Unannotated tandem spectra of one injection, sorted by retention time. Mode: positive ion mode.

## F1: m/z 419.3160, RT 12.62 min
401.3760	5
293.1416	26
289.0663	10
275.1188	100
261.1046	12
149.0225	28
141.1251	8
127.1218	66
113.1192	7
85.1185	22
71.0703	8

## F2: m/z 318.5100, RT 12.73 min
301.2181	100
300.1841	47
289.3286	9
258.0672	9
257.2370	13
250.8812	10
243.1192	15
213.2078	12
204.1213	8
189.1227	16
157.1502	67
154.1765	11
123.1063	8
115.0591	11
113.8880	9
99.1189	37
82.1084	9

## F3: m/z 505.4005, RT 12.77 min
497.0469	94
488.4981	54
487.4108	100
477.5691	7
473.1531	8
469.5676	10
447.2927	18
445.1362	22
425.3281	7
417.1670	7
403.0901	10
390.3456	8
386.2163	11
372.2795	8
349.3309	9
335.2634	7
299.0335	9
287.2626	8
281.1281	8
269.3395	8
217.9989	7
216.2414	7

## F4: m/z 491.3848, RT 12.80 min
483.2016	70
475.1140	12
474.2751	43
473.4026	100
472.6964	23
456.2404	8
455.2960	23
447.4223	14
435.2409	32
434.3592	17
433.2471	31
432.1813	15
431.0814	51
417.4036	16
407.1700	8
403.1920	25
391.2820	14
379.2021	9
270.1863	95
263.2489	8
239.2204	12
133.0031	10

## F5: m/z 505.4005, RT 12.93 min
497.1185	100
488.4136	25
470.1530	6
469.4211	7
461.4111	8
460.5214	6
447.2457	11
445.2641	7
429.2724	8
428.2173	11
423.1848	6
421.0697	7
415.2073	9
391.3177	6
385.1299	7
373.2568	7
365.2585	7
346.3159	5
335.1246	8
282.1835	8
167.2062	9
135.0644	15

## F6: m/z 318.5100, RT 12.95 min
111.1481	85
95.1199	100

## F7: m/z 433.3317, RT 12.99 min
416.3315	4
307.2076	22
293.1543	29
289.1501	100
275.1301	97
148.9962	24
141.1051	83
127.1245	73
99.1218	20

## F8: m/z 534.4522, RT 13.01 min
528.5620	12
522.7771	10
517.3000	76
516.3868	100
499.3339	19
498.3499	12
489.1413	10
479.2538	15
477.1799	32
476.0681	31
475.1296	33
474.1258	16
472.9314	16
453.0580	12
452.3410	27
448.9586	22
446.3444	11
404.2656	10
403.1862	9
385.2005	9
335.2778	11
312.2992	24

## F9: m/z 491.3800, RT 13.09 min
491.3767	100
483.1176	56
475.1612	13
474.3362	44
473.4164	74
455.3576	10
449.2766	7
447.1127	13
434.4435	6
433.3284	23
432.4187	14
431.2188	25
417.2090	11
407.2636	8
406.2218	7
403.1553	16
385.3490	11
373.4294	6
371.2907	8
270.2659	80
239.2547	8
133.1762	9

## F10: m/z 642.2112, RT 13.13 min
632.8969	14
624.4280	26
537.9785	22
466.8288	18
385.8848	14
374.4543	15
355.1383	17
355.0705	100
299.8278	17
281.0482	19
280.7955	17
266.9981	22
237.0793	75
207.9552	19
185.0953	13
148.9341	14
108.1125	13
100.8527	14

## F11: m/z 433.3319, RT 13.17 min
416.3101	3
307.1665	21
293.1765	28
289.0898	100
275.1212	97
149.0025	22
141.1302	82
127.1176	70
99.1315	21
85.1197	43

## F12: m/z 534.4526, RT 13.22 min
528.4791	9
517.3169	100
516.3312	72
505.7724	7
499.2353	16
498.1042	10
491.2201	9
490.0002	15
479.2745	17
477.0984	10
476.1328	20
475.1485	25
474.1893	30
471.1507	9
453.1511	15
452.4537	24
449.0658	15
447.2698	18
409.1987	9
385.2747	12
312.1626	11
256.2266	8

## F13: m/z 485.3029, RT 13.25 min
449.6703	24
425.1790	50
397.1829	40
353.1944	47
330.1768	54
325.0863	24
304.2542	23
256.2645	100
243.1360	24
233.1994	28
223.0956	27
195.9060	26
195.1002	60
189.0155	22
181.0830	48
164.9201	61
123.0417	50
93.0016	23
92.8599	24

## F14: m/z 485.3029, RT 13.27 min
476.9329	23
476.1226	41
468.4018	46
467.4205	87
466.7626	49
449.3888	18
441.0319	15
427.2169	69
426.3002	18
425.2413	100
424.3038	33
411.2451	26
397.2580	42
371.1816	20
359.1352	36
355.3197	23
353.2291	16
325.1375	17
283.0756	17
256.2845	26
239.1686	19
237.1380	19

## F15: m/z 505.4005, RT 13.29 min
497.0955	100
488.4117	20
487.4907	43
469.5210	13
467.3638	8
447.2734	14
445.4193	17
443.2739	16
431.1051	9
404.0228	11
367.3497	9
349.4096	7
335.3494	9
333.1638	22
309.0363	15
287.1112	7
282.9287	8
250.2520	12
245.0290	8
237.1174	8
206.9805	7
157.0677	10

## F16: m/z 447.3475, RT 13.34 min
308.1706	38
307.1181	26
290.1251	100
289.1632	70
149.0306	5
142.1217	52
141.0947	95
99.0975	24
85.0868	33
83.1192	4

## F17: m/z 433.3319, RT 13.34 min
307.1721	30
293.1189	25
289.0960	100
275.0821	99
148.9915	21
141.0624	80
127.1219	67
99.0751	18
85.0902	43

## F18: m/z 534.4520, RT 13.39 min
528.7682	14
527.9888	17
517.3542	100
516.2823	86
502.4161	13
499.2306	19
498.5208	16
492.9315	14
490.5861	26
477.1489	16
476.2858	36
475.2016	34
474.2492	52
460.2545	21
453.1547	19
452.3439	19
449.1393	29
447.2858	14
265.1824	14
253.2682	20
209.2131	30
186.1691	17

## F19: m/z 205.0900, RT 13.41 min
205.0865	100
196.8466	5
187.1125	10
187.0757	6
177.0910	8
163.1125	19
163.0752	6
159.1168	15
149.1326	8
147.0030	10
135.1168	9
131.1609	6

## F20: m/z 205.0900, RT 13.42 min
187.1664	36
177.2133	16
164.0182	15
163.0769	21
161.0932	8
149.0456	100
146.9361	4
145.0428	13
109.1392	4
107.0568	3

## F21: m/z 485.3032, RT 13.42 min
443.9776	32
434.8950	30
385.0681	28
353.1940	82
344.1925	49
330.1747	80
329.1744	49
256.2636	100
238.9129	27
233.8351	29
195.1009	49
181.0838	56
164.9197	46
137.0586	33
123.0424	38
115.8428	28

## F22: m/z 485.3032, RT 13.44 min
476.9097	25
475.8944	26
468.3944	41
467.3499	100
466.4622	27
453.4256	21
449.3320	19
441.1187	25
427.1706	27
426.1968	21
425.0302	91
411.3012	30
400.0849	15
397.3602	21
359.2384	23
355.2180	14
353.1552	14
325.1312	14
313.2169	15
281.2736	16
256.2494	20
239.2043	13

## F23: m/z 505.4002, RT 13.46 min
497.1760	29
488.3603	100
487.4738	58
477.5329	7
469.4172	12
462.1246	12
449.1936	10
447.2197	9
445.6528	20
436.9272	12
421.1449	15
417.3766	22
402.6653	8
393.2392	11
346.2978	7
311.2774	15
282.0481	8
271.0293	15
248.0231	20
232.9236	8
213.1351	7
139.1203	17

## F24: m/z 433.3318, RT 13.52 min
415.4367	4
307.1990	25
293.1442	28
289.1483	100
275.0880	95
149.0187	24
141.1413	79
127.0985	73
99.1221	20

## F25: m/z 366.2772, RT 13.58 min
348.2180	6
229.2429	19
211.1996	34
121.0404	100
89.0732	5

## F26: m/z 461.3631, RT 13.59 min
452.8529	8
444.2888	4
443.3368	15
429.4108	13
403.3116	4
401.3420	6
321.2255	92
307.1872	100
303.1250	56
289.1107	84
166.9980	10
155.1579	55
149.1055	13
141.0989	96
99.0906	58
97.1201	4
85.0950	66
83.1157	16

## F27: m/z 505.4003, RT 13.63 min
497.0751	100
489.2630	4
488.4369	27
487.4866	36
447.2590	6
445.0882	27
443.4213	10
437.0003	6
433.1806	8
431.3348	10
420.9248	5
407.2924	4
393.4218	9
388.6640	5
387.3683	4
378.7331	5
374.2614	4
373.4296	4
357.3197	7
259.1403	4
204.1113	7
174.1626	4

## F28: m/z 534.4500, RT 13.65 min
485.5114	39
429.9373	38
369.3021	38
363.1206	39
254.8784	37
230.1145	44
209.1905	100
123.1169	53
121.1016	71
109.1014	88
97.1007	45
95.0851	88

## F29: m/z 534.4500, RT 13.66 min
528.3186	17
517.1533	52
516.1890	37
499.1835	20
498.3298	17
490.3408	12
476.3382	16
474.4070	16
470.9371	12
461.3708	13
452.4397	10
449.2159	18
447.3976	9
446.4037	9
312.0609	19
265.2417	17
253.3102	64
209.1208	100
191.1945	31
149.0930	12
135.1752	29
123.1333	17

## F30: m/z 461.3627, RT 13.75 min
452.7484	6
443.4095	9
401.3428	32
400.3014	27
321.2026	71
307.2013	79
303.1513	71
289.1417	82
288.0053	3
255.1667	3
167.0742	10
155.1302	63
149.0743	9
141.1175	100
113.1515	4
99.0972	51
97.1136	4
85.1218	58

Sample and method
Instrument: LTQ Velos ETD
Method: lipidomics LC-MS/MS positive mode
Run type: pooled QC
Dataset: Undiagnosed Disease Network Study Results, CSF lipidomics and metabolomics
